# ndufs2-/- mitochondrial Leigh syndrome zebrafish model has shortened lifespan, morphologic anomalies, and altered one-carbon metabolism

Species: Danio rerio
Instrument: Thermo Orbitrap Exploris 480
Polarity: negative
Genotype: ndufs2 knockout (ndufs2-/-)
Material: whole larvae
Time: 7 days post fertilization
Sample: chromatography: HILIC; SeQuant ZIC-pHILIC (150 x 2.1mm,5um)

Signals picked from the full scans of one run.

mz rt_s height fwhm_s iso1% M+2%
477.250 92 1.3e6 13 - -
532.290 92 1.2e6 11 - -
297.135 92 1.0e6 13 - -
93.010 92 1.0e6 166 - -
458.222 92 9.5e5 19 - -
185.119 92 9.2e5 16 - -
333.112 92 9.1e5 19 - -
577.375 92 5.6e5 17 - -
260.060 92 5.5e5 6 - -
102.020 92 5.3e5 6 - -
543.264 92 5.2e5 16 - -
171.067 92 5.0e5 19 - -
281.176 92 5.0e5 9 - -
118.051 92 4.8e5 24 - -
701.359 92 4.7e5 19 - -
132.825 92 4.4e5 13 - -
160.912 92 3.8e5 7 - -
88.004 92 3.6e5 6 - -
245.176 92 3.6e5 10 - -
196.073 92 2.7e5 13 - -
364.144 94 1.5e6 10 - -
115.040 94 1.3e6 9 - -
132.826 94 1.2e6 11 - -
177.092 94 1.1e6 9 - -
169.087 94 6.7e5 13 - -
215.129 94 6.2e5 13 - -
431.229 94 4.9e5 11 - -
613.304 94 3.4e5 14 - -
262.096 95 2.1e6 11 36 -
643.290 95 1.7e6 10 36 -
330.056 95 1.4e6 4 - -
352.180 95 1.4e6 10 - -
329.191 95 1.3e6 9 - -
627.870 95 1.3e6 7 63 -
332.118 95 1.2e6 10 - -
262.604 95 1.2e6 7 - -
423.206 95 1.2e6 7 - -
243.124 95 1.1e6 11 - -
366.196 95 1.1e6 13 - -
690.261 95 1.1e6 10 - -
